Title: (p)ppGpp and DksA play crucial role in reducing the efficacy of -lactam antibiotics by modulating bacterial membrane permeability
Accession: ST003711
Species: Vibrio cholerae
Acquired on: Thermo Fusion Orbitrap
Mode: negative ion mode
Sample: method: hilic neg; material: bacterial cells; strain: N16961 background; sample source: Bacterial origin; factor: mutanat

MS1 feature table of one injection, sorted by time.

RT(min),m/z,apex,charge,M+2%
0.08,123.9019,4.6e4,-,-
0.08,167.8366,2.1e4,-,-
0.08,136.8618,1.6e4,-,-
0.08,125.8990,1.5e4,-,-
0.14,232.9755,4.1e4,-,-
0.14,305.0821,1.9e4,-,-
0.14,187.0097,5.7e3,-,-
0.17,158.8466,1.4e4,-,-
0.20,213.0557,1.7e4,-,-
0.23,504.6541,6.0e3,-,-
0.23,448.6199,5.5e3,-,-
0.23,123.0562,4.4e3,-,-
0.26,270.8798,5.1e3,-,-
0.29,169.8769,7.3e3,-,-
0.29,184.8864,6.4e3,-,-
0.32,218.9863,5.0e3,-,-
0.35,160.8436,1.3e4,-,-
0.35,222.8503,1.2e4,-,-
0.35,163.8394,7.5e3,-,-
0.35,225.1861,5.3e3,-,-
0.35,113.0242,4.4e3,-,-
0.38,218.9598,9.6e3,-,-
0.38,151.0610,4.7e3,-,-
0.41,220.8533,1.2e4,-,-
0.41,974.1323,4.8e3,-,-
0.41,532.6960,4.6e3,-,-
0.44,296.8824,5.5e3,-,-
0.47,460.7608,5.8e3,-,-
0.47,207.1391,4.9e3,-,-
0.47,145.0869,4.9e3,-,-
0.47,368.8568,4.7e3,-,-
0.49,524.5462,5.1e3,-,-
0.49,72.9429,5.0e3,-,-
0.49,202.9604,5.0e3,-,-
0.52,111.0198,4.0e4,-,-
0.52,308.9400,5.4e3,-,-
0.52,192.8633,5.0e3,-,-
0.52,500.6200,4.6e3,-,-
0.52,438.7057,4.6e3,-,-
0.52,70.9459,4.5e3,-,-
0.55,490.5914,4.7e3,-,-
0.58,108.0215,7.1e3,-,-
0.58,458.7634,5.9e3,-,-
0.58,258.8587,5.0e3,-,-
0.58,262.9763,5.0e3,-,-
0.58,574.5918,4.8e3,-,-
0.58,336.7806,4.6e3,-,-
0.61,650.5217,4.7e3,-,-
0.61,344.9313,4.5e3,-,-
0.64,164.8366,3.4e4,-,-
0.64,382.8726,5.3e3,-,-
0.64,711.4593,5.2e3,-,-
0.64,136.0402,4.6e3,-,-
0.67,164.8393,1.3e4,-,-
0.67,453.2287,5.5e3,-,-
0.67,492.5884,5.4e3,-,-
0.67,270.8798,5.1e3,-,-
0.70,129.9756,6.5e3,-,-
0.70,328.7492,6.1e3,-,-
0.70,676.4049,5.5e3,-,-
0.70,648.5246,5.2e3,-,-
0.70,473.2184,5.2e3,-,-
0.70,294.8353,5.0e3,-,-
0.73,368.7678,5.7e3,-,-
0.73,280.8197,5.6e3,-,-
0.73,159.9652,5.5e3,-,-
0.73,212.9210,5.0e3,-,-
0.76,194.9058,8.6e3,-,-
0.76,294.9242,6.0e3,-,-
0.76,498.6619,5.1e3,-,-
0.76,433.6485,4.8e3,-,-
0.79,155.0016,5.2e4,-,-
0.79,134.8945,2.6e4,-,-
0.79,357.7189,7.4e3,-,-
0.79,408.9466,6.6e3,-,-
0.82,117.9285,1.7e4,-,-
0.82,115.9205,1.2e4,-,-
0.82,114.9339,1.1e4,-,-
0.82,118.9181,8.8e3,-,-
0.82,169.8771,8.4e3,-,-
0.82,177.9030,6.6e3,-,-
0.85,257.8193,5.2e4,-,-
0.85,489.2775,3.4e4,-,-
0.85,259.8164,1.4e4,-,-
0.85,261.8927,6.2e3,-,-
0.88,399.1169,5.2e4,-,-
0.88,421.2266,4.7e4,1,-
0.88,367.2311,4.2e4,-,-
0.88,349.1091,3.9e4,-,-
0.88,153.8685,3.4e4,-,-
0.88,381.2467,2.6e4,-,-
0.88,155.8655,2.3e4,-,-
0.88,661.4394,2.3e4,-,-
0.88,327.1642,1.7e4,-,-
0.88,385.1017,1.7e4,-,-
0.88,685.4816,1.4e4,-,-
0.91,425.2579,5.1e4,-,-
0.91,730.5034,4.5e4,1,-
0.91,279.1638,3.3e4,-,-
0.91,326.7499,2.4e4,-,-
0.91,653.3018,2.3e4,1,-
0.91,756.5189,2.2e4,-,-
0.91,407.1873,1.7e4,-,-
0.94,303.2001,3.5e4,-,-
0.94,283.1374,2.3e4,-,-
0.94,279.1273,2.3e4,-,-
0.94,404.2191,1.9e4,-,-
0.97,733.5034,5.1e4,-,-
0.97,743.4877,3.4e4,-,-
0.97,705.4722,3.3e4,-,-
0.97,162.9823,3.3e4,-,-
0.97,183.0047,2.0e4,-,-
0.97,118.9924,1.8e4,-,-
1.00,761.4976,4.1e4,1,-
1.00,616.4344,2.9e4,-,-
1.00,269.1314,2.9e4,-,-
1.00,843.4803,2.6e4,-,-
1.00,627.5210,2.6e4,-,-
1.00,248.0803,2.5e4,-,-
1.00,803.4485,2.3e4,-,-
1.00,672.4560,1.4e4,2,-
1.03,279.2695,5.1e4,-,-
1.03,309.2437,4.3e4,-,-
1.03,793.4204,2.1e4,-,-
1.03,777.5963,1.9e4,-,-
1.03,127.0035,1.7e4,-,-
1.05,671.4659,5.1e4,-,-
1.05,299.2228,4.9e4,-,-
1.05,845.6587,4.0e4,1,24
1.05,643.4348,3.5e4,-,-
1.05,686.9733,3.1e4,-,-
1.05,327.2542,2.3e4,-,-
1.05,674.4674,2.3e4,-,-
1.05,91.0219,1.7e4,-,-
1.05,257.2121,9.4e3,-,-
1.08,221.1548,4.9e4,-,-
1.08,126.9528,4.8e4,-,-
1.08,449.1504,3.8e4,-,-
1.08,277.1655,3.6e4,-,-
1.08,93.0344,3.3e4,-,-
1.08,195.1390,3.2e4,-,-
1.08,467.2441,3.1e4,-,-
1.08,289.1661,1.9e4,-,-
1.11,458.2065,5.3e4,-,-
1.11,166.0509,4.2e4,-,-
1.11,84.9510,3.9e4,-,-
1.11,224.0281,3.4e4,-,-
1.11,407.1691,2.7e4,-,-
1.11,225.0252,1.9e4,-,-
1.14,110.8988,5.2e4,-,-
1.14,529.2445,5.1e4,-,-
1.14,192.0666,4.8e4,-,-
1.14,225.1498,3.8e4,-,-
1.14,589.2656,3.2e4,-,-
1.14,165.0556,3.2e4,-,-
1.14,395.2438,3.1e4,-,-
1.14,311.1866,2.5e4,-,-
1.14,565.2208,2.2e4,-,-
1.14,313.2386,1.9e4,-,-
1.14,283.1917,9.6e3,-,-
1.17,182.0459,4.7e4,-,-
1.17,531.2603,4.3e4,-,-
1.17,673.4634,4.2e4,2,-
1.17,139.1127,4.2e4,-,-
1.17,169.1233,3.4e4,-,-
1.17,126.0171,3.3e4,-,-
1.17,163.0400,2.9e4,-,-
1.17,169.0869,2.4e4,-,-
1.17,177.0921,2.1e4,-,-
1.17,112.9536,1.5e4,-,-
1.17,315.1451,1.3e4,-,-
1.17,198.0409,1.0e4,-,-
1.20,135.0450,4.6e4,-,-
1.20,156.9634,4.5e4,-,-
1.20,209.1548,4.4e4,-,-
1.20,153.8685,4.2e4,-,-
1.20,137.9178,3.5e4,-,-
1.20,155.8655,3.1e4,-,-
1.20,155.0713,3.1e4,-,-
1.20,113.0606,2.9e4,-,-
1.20,155.1076,2.0e4,-,-
1.20,545.2398,1.8e4,-,-
1.20,99.0450,1.7e4,-,-
1.20,315.2542,1.7e4,-,-
1.20,687.9798,1.6e4,-,-
1.20,371.2079,1.0e4,-,-
1.20,209.8535,9.6e3,-,-
1.20,359.2078,9.4e3,-,-
1.20,313.1657,9.3e3,-,-
1.20,283.1554,9.3e3,-,-
1.20,121.9439,9.2e3,-,-
1.20,244.9824,8.4e3,-,-
1.20,139.0035,6.4e3,-,-
1.23,455.2418,4.3e4,-,-
1.23,112.9878,3.8e4,-,-
1.23,119.9468,3.6e4,-,-
1.23,118.9306,3.4e4,-,-
1.23,317.1608,3.0e4,-,-
1.23,305.1608,2.8e4,-,-
1.23,135.8947,2.7e4,-,-
1.23,145.9496,2.6e4,-,-
1.23,185.0819,2.3e4,-,-
1.23,71.0137,2.3e4,-,-
1.23,481.1637,2.3e4,-,-
1.23,285.2074,2.2e4,-,-
1.23,241.1083,1.9e4,-,-
1.23,141.0920,1.7e4,-,-
1.23,331.1400,1.4e4,-,-
1.23,283.7862,1.3e4,-,-
1.23,299.1501,1.2e4,-,-
1.23,215.1290,1.1e4,-,-
1.23,387.2026,1.0e4,-,-
1.23,111.0450,8.4e3,-,-
1.26,129.0192,4.3e4,-,-
1.26,772.5140,3.6e4,-,-
1.26,199.1340,2.1e4,-,-
1.26,136.0403,1.6e4,-,-
1.26,375.2027,1.5e4,-,-
1.26,201.1133,1.4e4,-,-
1.26,453.2269,1.4e4,-,-
1.26,85.0293,1.3e4,-,-
1.26,259.1553,1.3e4,-,-
1.26,329.1608,1.2e4,-,-
1.26,347.2078,1.0e4,-,-
1.26,345.1557,9.9e3,-,-
1.26,303.1451,9.0e3,-,-
1.29,177.0557,4.5e4,-,-
1.29,702.5086,3.6e4,1,-
1.29,812.4861,3.6e4,1,-
1.29,247.0097,3.6e4,-,-
1.29,700.4919,3.2e4,1,-
1.29,185.1183,2.7e4,-,-
1.29,369.1922,2.5e4,-,-
1.29,99.0086,1.8e4,-,-
1.29,744.4828,1.7e4,-,-
1.29,243.1239,1.5e4,-,-
1.29,331.1764,9.9e3,-,-
1.29,207.1391,9.3e3,-,-
1.32,159.1025,5.3e4,-,-
1.32,730.5033,4.0e4,1,-
1.32,329.2336,3.8e4,-,-
1.32,702.4722,3.6e4,1,-
1.32,674.4775,3.2e4,-,-
1.32,784.4540,3.2e4,-,-
1.32,175.0975,3.1e4,-,-
1.32,145.0505,3.1e4,-,-
1.32,187.0976,2.4e4,-,-
1.32,179.0349,2.4e4,-,-
1.32,676.4567,2.0e4,-,-
1.32,227.0926,1.7e4,-,-
1.32,215.0926,1.7e4,-,-
1.32,245.1397,1.6e4,-,-
1.32,173.1183,1.6e4,-,-
1.32,257.1396,1.5e4,-,-
1.32,343.2129,1.5e4,-,-
1.32,199.1088,1.4e4,-,-
1.32,275.1503,1.2e4,-,-
1.32,273.1346,1.2e4,-,-
1.32,124.0402,1.1e4,-,-
1.32,431.2290,1.1e4,-,-
1.32,832.5351,1.1e4,-,-
1.32,315.1816,1.0e4,-,-
1.32,303.1816,9.4e3,-,-
1.32,127.0763,9.3e3,-,-
1.32,217.1082,9.1e3,-,-
1.32,287.1503,8.6e3,-,-
1.32,173.0818,7.5e3,-,-
1.32,289.1296,6.7e3,-,-
1.35,157.0869,4.8e4,-,-
1.35,128.0174,4.4e4,-,-
1.35,227.0133,3.9e4,-,-
1.35,259.1090,3.0e4,-,-
1.35,214.1449,3.0e4,-,-
1.35,238.0722,3.0e4,-,-
1.35,313.1295,2.9e4,-,-
1.35,83.0500,2.6e4,-,-
1.35,772.4545,2.3e4,-,-
1.35,313.1196,2.1e4,-,-
1.35,199.0976,1.9e4,-,-
1.35,157.0505,1.5e4,-,-
1.35,211.0976,1.5e4,-,-
1.35,678.4725,1.4e4,-,-
1.35,140.9860,1.3e4,-,-
1.35,171.0662,1.3e4,-,-
1.35,171.0298,1.2e4,-,-
1.35,161.0818,1.2e4,-,-
1.35,213.1133,9.8e3,-,-
1.35,758.4384,8.8e3,-,-
1.35,201.0769,8.0e3,-,-
1.35,760.4541,7.3e3,-,-
1.38,762.4257,3.5e4,1,36
1.38,224.1657,2.5e4,-,-
1.38,494.3351,1.7e4,-,-
1.38,760.4099,1.6e4,-,-
1.38,158.0821,1.5e4,-,-
1.38,142.0202,1.3e4,-,-
1.38,139.9754,7.2e3,-,-
1.41,426.2613,5.0e4,-,-
1.41,614.2735,4.6e4,2,-
1.41,644.3396,4.0e4,-,-
1.41,627.4091,4.0e4,1,-
1.41,232.9755,3.9e4,-,-
1.41,117.0556,3.8e4,-,-
1.41,646.3371,3.5e4,-,-
1.41,268.1669,3.3e4,-,-
1.41,539.3455,2.7e4,-,-
1.41,713.4743,2.2e4,-,-
1.41,627.2813,2.0e4,2,-
1.41,451.3293,1.8e4,-,-
1.41,510.3119,1.6e4,-,-
1.41,649.7136,1.6e4,-,-
1.41,187.0098,8.3e3,-,-
1.41,826.5586,7.3e3,-,-
1.44,157.9941,5.3e4,1,8
1.44,305.0872,3.6e4,-,-
1.44,201.0255,3.2e4,-,-
1.44,307.0852,3.1e4,-,-
1.44,202.9874,2.7e4,-,-
1.44,397.2282,2.2e4,-,-
1.44,375.2192,2.2e4,-,-
1.44,296.0825,1.3e4,-,-
1.44,342.0880,1.2e4,-,-
1.44,236.9714,8.8e3,-,-
1.44,106.0409,8.1e3,-,-
1.44,116.0796,8.1e3,-,-
1.44,197.1547,4.8e3,-,-
1.47,112.9879,4.5e4,-,-
1.47,134.0471,3.6e4,-,-
1.47,356.1036,2.1e4,-,-
1.47,234.9759,1.9e4,-,-
1.47,119.0168,1.6e4,-,-
1.47,243.1715,1.5e4,-,-
1.47,313.1771,1.5e4,-,-
1.47,314.7311,1.1e4,-,-
1.47,282.8089,8.3e3,-,-
1.47,169.8768,7.9e3,-,-
1.47,280.8118,7.8e3,-,-
1.47,95.0249,7.1e3,-,-
1.47,376.7993,5.6e3,-,-
1.47,387.2754,4.8e3,-,-
1.47,188.9718,4.5e3,-,-
1.50,288.1567,2.0e4,-,-
1.50,118.9181,2.0e4,-,-
1.50,91.0035,1.9e4,-,-
1.50,143.9155,1.6e4,-,-
1.50,720.4910,1.4e4,-,-
1.50,290.8405,1.3e4,-,-
1.50,160.9412,1.3e4,-,-
1.50,326.1880,8.6e3,-,-
1.50,231.9504,8.0e3,-,-
1.50,123.9019,6.4e3,-,-
1.50,388.2010,6.1e3,-,-
1.50,192.9586,6.1e3,-,-
1.50,170.9700,6.1e3,-,-
1.50,398.8464,6.0e3,-,-
1.50,298.7568,5.4e3,-,-
1.50,226.9367,5.4e3,-,-
1.50,162.0784,5.0e3,-,-
1.53,133.0505,4.1e4,-,-
1.53,116.9723,2.2e4,-,-
1.53,134.9433,1.7e4,-,-
1.53,300.8694,1.3e4,-,-
1.53,292.8378,1.1e4,-,-
1.53,673.4636,9.3e3,2,-
1.53,693.4717,6.6e3,-,-
1.53,229.9889,6.4e3,-,-
1.53,388.6638,6.3e3,-,-
1.53,316.7282,5.9e3,-,-
1.53,374.8019,5.9e3,-,-
1.53,240.7983,5.9e3,-,-
1.53,254.9681,5.6e3,-,-
1.53,134.8659,5.3e3,-,-
1.53,356.7415,4.8e3,-,-
1.53,120.9287,4.7e3,-,-
1.55,120.9276,2.6e4,-,-
1.55,144.9732,2.4e4,-,-
1.55,456.1810,1.6e4,-,-
1.55,121.0405,1.1e4,-,-
1.55,314.8850,9.5e3,-,-
1.55,324.9138,8.8e3,-,-
1.55,116.0715,8.5e3,-,-
1.55,276.8248,8.0e3,-,-
1.55,366.7704,7.3e3,-,-
1.55,143.0348,7.1e3,-,-
1.55,88.0402,6.7e3,-,-
1.55,364.7731,6.3e3,-,-
1.55,310.8983,6.0e3,-,-
1.55,384.8309,5.7e3,-,-
1.55,278.8223,5.5e3,-,-
1.55,110.0358,5.0e3,-,-
1.58,135.9208,3.3e4,-,-
1.58,102.9566,1.9e4,-,-
1.58,569.2652,1.4e4,-,-
1.58,147.0298,1.2e4,-,-
1.58,137.9178,1.1e4,-,-
1.58,134.8647,1.1e4,-,-
1.58,390.2945,8.8e3,-,-
1.58,91.0300,8.4e3,-,-
1.58,118.9693,7.5e3,-,-
1.58,185.1547,7.0e3,-,-
